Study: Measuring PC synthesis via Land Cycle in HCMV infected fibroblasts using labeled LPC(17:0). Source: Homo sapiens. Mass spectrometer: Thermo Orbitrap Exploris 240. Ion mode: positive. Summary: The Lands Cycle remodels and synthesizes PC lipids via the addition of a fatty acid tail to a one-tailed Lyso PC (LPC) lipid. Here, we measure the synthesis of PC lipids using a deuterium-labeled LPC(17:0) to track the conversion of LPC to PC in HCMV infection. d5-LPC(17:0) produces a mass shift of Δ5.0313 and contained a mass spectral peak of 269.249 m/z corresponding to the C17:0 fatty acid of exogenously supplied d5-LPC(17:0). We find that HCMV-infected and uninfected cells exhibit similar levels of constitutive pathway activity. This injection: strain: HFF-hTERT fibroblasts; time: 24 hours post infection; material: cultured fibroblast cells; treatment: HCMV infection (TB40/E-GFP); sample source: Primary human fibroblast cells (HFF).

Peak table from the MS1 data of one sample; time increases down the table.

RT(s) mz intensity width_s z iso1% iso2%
424 517.4465 1.7e5 10 - - -
424 861.5433 1.4e5 14 - - -
424 1331.8187 1.1e5 7 - - -
425 554.5140 4.2e5 3 - - -
425 824.5791 4.1e5 3 - - -
425 632.9199 3.8e5 3 - - -
425 1280.8561 3.6e5 6 - - -
425 762.6000 2.4e5 6 - - -
425 719.6289 2.3e5 8 1 66 -
425 792.6100 2.2e5 10 - - -
425 884.5989 2.1e5 3 - - -
425 556.5294 2.0e5 5 - - -
425 678.5428 1.7e5 11 - - -
425 800.5456 1.7e5 9 - - -
425 586.4523 1.3e5 10 - - -
425 788.5580 1.3e5 10 - - -
425 735.5145 1.1e5 6 - - -
426 809.5767 5.5e5 12 - - -
426 972.7326 4.4e5 3 1 51 -
426 808.4852 3.5e5 4 1 64 -
426 654.4001 3.4e5 6 - - -
426 1307.7934 3.4e5 4 1 61 -
426 739.5716 2.5e5 8 - - -
426 576.4958 2.1e5 4 - - -
426 777.5617 2.1e5 6 - - -
426 493.4254 1.8e5 5 - - -
426 786.5994 1.7e5 8 - - -
426 1020.1728 1.6e5 4 - - -
426 687.2000 1.3e5 15 - - -
427 812.4935 2.9e5 9 1 69 -
427 1301.7816 2.3e5 3 - - -
427 774.6597 2.0e5 8 - - -
427 632.4183 2.0e5 4 - - -
427 612.1812 1.9e5 10 - - -
427 858.5878 1.2e5 8 - - -
427 497.3811 8.8e4 6 - - -
427 630.4782 7.8e4 5 - - -
428 524.5034 4.5e5 5 - - -
428 631.5655 4.1e5 7 1 48 -
428 546.4853 4.0e5 3 - - -
428 909.6239 4.0e5 7 - - -
428 266.2841 3.6e5 3 - - -
428 766.4744 3.3e5 4 - - -
428 799.5447 3.3e5 3 - - -
428 903.5938 2.8e5 4 - - -
428 767.4785 2.6e5 6 - - -
428 925.5758 5.6e5 4 1 58 -
428 904.6014 5.4e5 5 1 27 -
428 913.5759 4.8e5 6 1 44 -
428 839.5116 4.2e5 10 1 58 -
428 794.5886 3.7e5 5 1 47 -
428 814.6025 3.4e5 5 - - -
428 738.5036 2.8e5 9 - - -
428 784.4851 2.6e5 5 - - -
428 816.5053 2.0e5 7 - - -
429 509.5040 1.7e5 4 - - -
429 710.5115 1.5e5 5 - - -
429 892.5975 1.5e5 6 - - -
430 1335.8511 3.4e5 4 1 66 -
430 485.2725 2.1e5 12 - - -
430 896.5372 1.9e5 13 - - -
430 377.2152 1.9e5 20 - - -
431 842.6251 6.0e5 8 1 61 -
431 834.5012 4.2e5 5 1 53 -
431 1357.8331 3.9e5 5 1 67 -
431 866.6259 2.0e5 4 - - -
431 723.5620 1.4e5 6 - - -
431 528.4105 1.4e5 33 - - -
431 479.3921 1.1e5 9 - - -
432 962.6755 5.5e5 5 1 45 -
432 394.3468 3.5e5 12 1 36 -
432 788.6151 1.9e5 17 - - -
432 924.6665 1.6e5 6 - - -
432 471.2141 1.3e5 14 - - -
432 251.1641 1.3e5 21 - - -
432 793.0520 1.1e5 6 - - -
432 848.5374 6.0e5 14 - - -
432 967.6312 5.9e5 5 1 55 -
432 828.5100 2.3e5 7 - - -
432 797.5271 2.0e5 7 - - -
432 862.5086 1.8e5 7 - - -
432 821.5271 1.7e5 7 - - -
433 810.5007 4.5e5 6 - - -
433 519.1384 3.2e5 4 - - -
433 1080.7397 2.8e5 5 - - -
433 398.3628 2.2e5 25 - - -
433 1102.7213 2.2e5 4 - - -
433 299.0616 2.1e5 6 - - -
433 400.1811 1.7e5 82 - - -
433 442.2281 1.6e5 15 - - -
433 414.2696 1.3e5 16 - - -
433 517.4465 1.1e5 11 - - -
434 900.6669 5.4e5 8 1 71 -
434 872.5371 4.7e5 11 - - -
434 540.5347 3.8e5 8 - - -
434 908.6359 3.4e5 4 - - -
434 865.5274 3.0e5 10 - - -
434 889.5271 2.3e5 9 - - -
434 930.6178 1.8e5 3 - - -
434 1602.0934 1.8e5 5 - - -
434 833.2403 1.7e5 24 - - -
434 768.0443 1.4e5 11 - - -
435 714.5423 6.3e5 10 1 41 -
435 849.5408 3.8e5 7 - - -
435 855.5691 3.4e5 11 - - -
435 786.5392 2.6e5 7 1 62 -
435 624.2357 2.4e5 15 - - -
435 811.5277 1.6e5 9 - - -
436 728.6029 5.9e5 3 - - -
436 1251.8298 4.2e5 3 - - -
436 498.3917 3.9e5 5 - - -
436 856.5044 3.7e5 15 1 45 -
436 674.5114 2.9e5 4 - - -
436 675.5150 2.2e5 4 - - -
436 906.6189 5.5e5 5 1 58 -
436 841.5768 4.4e5 15 - - -
436 736.5270 4.2e5 11 1 46 -
436 802.5346 3.7e5 7 1 50 -
436 1074.3061 3.2e5 4 - - -
436 891.6779 2.6e5 8 1 58 -
436 696.4938 1.6e5 6 - - -
436 498.3995 1.1e5 6 - - -
437 854.5654 5.7e5 9 - - -
437 1128.7367 5.5e5 6 1 81 -
437 793.5680 2.4e5 13 - - -
437 915.5430 2.2e5 9 - - -
437 868.6410 2.2e5 12 - - -
438 502.2928 4.0e5 9 - - -
438 898.5530 3.4e5 13 1 58 -
438 556.5296 3.0e5 3 - - -
438 838.5087 1.9e5 14 - - -
438 542.4495 1.6e5 5 - - -
439 860.5386 3.0e5 7 - - -
439 692.5219 3.0e5 6 - - -
439 926.6827 2.8e5 8 - - -
439 631.4153 1.6e5 4 - - -
439 419.3152 1.5e5 7 - - -
440 572.4881 3.4e5 7 - - -
440 862.5549 3.0e5 17 - - -
440 483.2717 2.2e5 6 - - -
440 526.2925 2.2e5 11 - - -
440 424.2176 1.0e5 5 - - -
441 934.6357 6.2e5 4 1 60 -
441 541.4461 4.7e5 6 - - -
441 586.4870 2.6e5 4 - - -
441 381.1672 1.9e5 7 - - -
441 607.5081 1.7e5 3 - - -
441 916.5465 1.1e5 5 - - -
441 679.5973 5.2e5 6 1 39 -
441 939.5914 3.5e5 3 - - -
441 846.5397 2.8e5 18 - - -
441 612.1805 2.0e5 6 - - -
442 657.5819 3.4e5 5 - - -
442 829.5774 2.4e5 10 - - -
442 1538.0735 2.2e5 6 1 97 -
442 361.2737 1.8e5 6 - - -
442 341.2685 1.7e5 6 - - -
443 582.5565 5.2e5 3 - - -
443 490.4981 4.5e5 3 - - -
443 1472.0453 4.3e5 4 1 98 -
443 664.6392 4.1e5 3 - - -
443 637.6237 3.3e5 5 - - -
443 413.3777 2.9e5 4 - - -
443 651.6198 2.7e5 3 - - -
443 582.5258 2.5e5 4 - - -
443 524.4074 2.3e5 11 - - -
443 568.3629 2.1e5 24 - - -
443 687.1995 2.1e5 10 - - -
443 282.2790 1.6e5 3 - - -
444 817.5770 5.5e5 11 - - -
444 578.5310 3.5e5 4 - - -
444 836.4779 2.7e5 6 - - -
444 1485.9531 2.0e5 4 1 116 -
444 1515.0838 2.0e5 5 - - -
445 1468.9242 4.9e5 5 1 62 -
445 762.4830 4.9e5 5 1 48 -
445 583.5079 4.7e5 5 1 47 -
445 1490.9066 4.5e5 4 1 81 -
445 1470.0294 3.8e5 4 - - -
445 1200.9648 3.0e5 3 - - -
445 696.6494 2.5e5 5 - - -
445 572.4365 1.8e5 23 - - -
445 700.5269 5.9e5 6 1 47 -
445 581.5612 4.2e5 4 - - -
445 818.5665 3.7e5 18 - - -
445 778.5732 3.4e5 14 - - -
446 577.5186 5.3e5 5 - - -
446 1333.8344 5.2e5 4 1 62 -
446 1311.8513 4.3e5 4 1 70 -
446 736.5423 3.8e5 6 - - -
446 707.4906 3.6e5 5 - - -
446 607.3909 3.6e5 5 - - -
446 526.3161 2.8e5 39 - - -
446 1498.0610 2.4e5 4 - - -
446 450.3577 1.9e5 20 - - -
447 818.5055 4.4e5 3 - - -
447 844.6408 3.6e5 3 - - -
447 828.5738 3.5e5 27 - - -
447 495.4406 2.8e5 4 - - -
447 485.2724 1.8e5 6 - - -
448 660.5923 5.2e5 6 - - -
448 852.6671 2.8e5 7 - - -
448 819.5699 2.5e5 6 - - -
448 874.5533 2.5e5 10 - - -
448 807.6365 1.5e5 7 - - -
448 414.2694 1.4e5 5 - - -
449 1354.8941 5.5e5 4 - - -
449 836.6351 5.3e5 5 - - -
449 1385.8443 4.3e5 3 - - -
449 858.6176 3.5e5 4 - - -
449 846.5991 3.4e5 7 1 78 -
449 779.5769 2.2e5 10 - - -
449 531.4619 1.7e5 6 - - -
449 666.6867 6.2e5 3 - - -
449 794.5055 6.2e5 6 - - -
449 720.5802 5.3e5 8 - - -
449 609.5235 5.0e5 4 - - -
449 1121.7739 4.6e5 4 - - -
449 824.5383 3.3e5 14 - - -
449 712.5264 3.2e5 6 - - -
449 755.6031 3.1e5 6 - - -
449 804.5741 3.0e5 19 - - -
449 279.1589 2.2e5 12 - - -
450 783.6363 6.3e5 8 - - -
450 795.5091 5.7e5 8 - - -
450 1142.7519 5.4e5 5 - - -
450 1532.1015 4.9e5 5 1 106 -
450 837.6397 4.8e5 3 - - -
450 788.4984 4.0e5 5 - - -
450 829.6781 3.8e5 5 - - -
450 1535.1152 3.2e5 3 - - -
450 698.2544 2.8e5 21 - - -
450 1484.1042 2.8e5 5 - - -
450 520.3631 2.5e5 8 - - -
450 918.5404 2.5e5 4 - - -
450 661.5951 2.3e5 6 - - -
451 763.5452 4.1e5 8 - - -
451 740.5576 2.5e5 15 - - -
452 840.5242 6.0e5 12 1 63 -
452 772.0766 6.0e5 6 - - -
452 820.6414 5.1e5 7 - - -
452 1505.1340 3.5e5 4 - - -
452 1574.1110 2.3e5 6 - - -
453 706.5738 5.4e5 13 - - -
453 788.5163 4.3e5 9 - - -
453 604.5377 3.4e5 4 - - -
453 624.3659 2.2e5 7 - - -
453 705.5618 5.3e5 7 - - -
453 804.6216 5.0e5 6 - - -
453 844.5358 4.8e5 10 - - -
453 522.5240 4.7e5 5 - - -
453 603.5343 4.5e5 7 - - -
453 878.6827 3.3e5 8 - - -
453 745.6211 2.4e5 6 - - -
453 228.9656 1.9e5 22 - - -
454 797.5416 2.6e5 6 - - -
454 1560.0925 2.6e5 6 - - -
455 765.6147 5.9e5 12 - - -
455 862.6517 3.2e5 5 - - -
455 400.1810 2.5e5 6 - - -
455 884.6150 2.4e5 12 - - -
456 1528.1297 6.2e5 5 1 143 -
456 806.5083 5.4e5 6 - - -
456 1550.1126 4.9e5 5 1 102 -
456 798.0425 4.7e5 4 - - -
456 862.6215 3.2e5 12 - - -
456 738.6233 2.5e5 10 - - -
456 672.6035 1.8e5 5 - - -
457 754.5736 3.7e5 5 1 71 -
457 1555.1495 3.1e5 6 - - -
457 970.7177 2.7e5 6 - - -
457 556.4931 2.1e5 5 - - -
457 561.4487 4.5e5 5 - - -
457 819.5717 3.1e5 6 - - -
457 870.5513 2.8e5 10 - - -
458 1546.1783 5.7e5 6 1 97 -
458 908.6333 5.3e5 7 - - -
458 552.5348 5.2e5 3 - - -
458 808.0754 4.5e5 6 - - -
458 785.0849 3.9e5 7 - - -
458 852.5587 3.8e5 12 - - -
458 814.5713 3.8e5 14 - - -
459 809.0828 4.9e5 9 - - -
459 811.0503 3.7e5 4 - - -
459 676.5267 3.2e5 9 - - -
459 568.3627 2.2e5 6 - - -
459 624.3732 1.7e5 6 - - -
460 792.5647 4.7e5 8 - - -
460 781.5924 4.5e5 18 - - -
460 755.5382 4.2e5 4 - - -
460 917.5584 3.6e5 12 - - -
460 944.5557 3.6e5 9 - - -
460 848.6145 3.5e5 13 - - -
460 756.5893 2.2e5 17 - - -
460 835.5260 2.2e5 13 - - -
460 419.2427 1.9e5 4 - - -
461 848.5551 4.9e5 7 - - -
461 838.5323 2.9e5 5 - - -
461 830.6364 2.4e5 6 - - -
461 698.5089 2.0e5 5 - - -
461 770.5065 4.0e5 6 - - -
462 427.3933 5.5e5 6 - - -
462 509.4560 2.6e5 7 - - -
462 805.5758 1.5e5 7 - - -
463 641.5456 6.1e5 3 - - -
463 1200.7747 5.5e5 5 1 90 -
463 696.6127 5.5e5 5 - - -
463 1172.7423 4.6e5 6 - - -
463 561.5239 3.5e5 6 - - -
464 900.5685 4.5e5 12 - - -
464 1116.7762 4.1e5 3 - - -
464 502.4099 3.5e5 13 - - -
464 636.5556 2.7e5 6 - - -
465 846.5969 1.3e5 11 - - -
465 498.4000 1.1e5 7 - - -
465 818.5897 5.0e5 13 1 51 -
465 636.5920 3.0e5 9 - - -
466 844.6051 3.2e5 22 - - -
466 721.5565 2.8e5 14 - - -
467 587.4643 3.8e5 6 - - -
467 866.5398 3.7e5 13 - - -
467 886.6303 3.3e5 10 - - -
467 666.6025 3.2e5 6 - - -
467 568.5662 2.4e5 8 - - -
467 742.5353 2.4e5 5 - - -
468 782.6496 4.9e5 5 - - -
468 582.5089 4.5e5 5 - - -
468 804.6312 4.1e5 3 - - -
468 502.2926 2.3e5 5 - - -
469 547.4719 4.9e5 6 - - -
469 820.5214 4.8e5 6 - - -
469 864.5704 3.0e5 18 1 76 -
469 822.6265 2.4e5 9 - - -
469 1110.7867 2.2e5 3 - - -
469 804.5741 2.1e5 7 - - -
469 839.5604 1.2e5 6 - - -
469 772.5224 4.6e5 6 - - -
469 781.6185 2.7e5 6 - - -
469 762.5406 1.9e5 3 - - -
469 887.6338 1.9e5 6 - - -
470 845.6080 3.3e5 4 - - -
470 779.6309 2.6e5 10 - - -
470 1160.8011 2.2e5 4 - - -
470 1182.7842 2.0e5 3 1 79 -
470 762.5271 2.0e5 27 - - -
470 866.5871 1.8e5 20 - - -
470 464.2641 1.2e5 9 - - -
471 569.4772 5.5e5 5 - - -
471 783.6081 3.0e5 14 - - -
471 1155.9758 2.7e5 3 - - -
471 1154.9726 2.3e5 3 - - -
471 806.6045 1.9e5 11 1 54 -
471 560.4789 1.5e5 19 - - -
471 422.2173 1.5e5 19 - - -
472 575.4643 4.1e5 6 - - -
472 611.5394 2.5e5 3 - - -
472 570.5089 2.5e5 8 - - -
472 1504.1095 2.0e5 4 1 74 -
472 1159.7879 1.9e5 4 - - -
472 782.6210 1.7e5 6 - - -
472 642.5301 1.5e5 4 - - -
472 888.6670 1.2e5 8 - - -
473 1498.1204 6.2e5 4 1 77 33
473 968.6992 6.1e5 5 1 59 -
473 589.5354 5.4e5 3 - - -
473 535.4718 4.9e5 9 1 36 -
473 667.6708 4.7e5 4 - - -
473 821.6239 4.3e5 28 - - -
473 777.6082 2.6e5 14 - - -
473 341.2684 2.5e5 5 - - -
473 654.6025 2.4e5 10 - - -
473 419.2620 2.1e5 10 - - -
473 419.2429 1.9e5 28 - - -
473 826.5945 1.9e5 6 - - -
473 802.5737 1.9e5 4 - - -
473 530.5297 1.9e5 3 - - -
473 630.4783 1.7e5 9 - - -
473 1545.1038 1.5e5 4 - - -
473 777.5470 1.1e5 5 - - -
473 1122.7862 5.3e5 4 1 85 -
473 1144.7685 4.5e5 4 1 82 -
473 847.6888 3.1e5 4 - - -
473 1520.1034 3.1e5 4 1 93 -
474 609.5923 6.4e5 4 1 42 -
474 808.6647 5.8e5 5 1 43 -
474 1514.1132 5.0e5 4 1 58 77
474 1492.1315 4.2e5 4 1 124 49
474 1538.1134 3.5e5 4 1 100 -
474 722.5961 2.6e5 10 - - -
474 780.6338 1.5e5 7 - - -
475 782.6053 5.3e5 15 - - -
475 830.6468 4.4e5 4 1 71 -
475 784.5244 3.6e5 6 1 42 -
475 558.5088 3.3e5 5 - - -
475 684.5895 2.8e5 4 - - -
475 864.6369 2.7e5 14 - - -
475 572.4882 2.5e5 13 - - -
475 380.3522 2.0e5 6 - - -
475 850.5706 1.7e5 17 - - -
475 830.5209 1.5e5 4 - - -
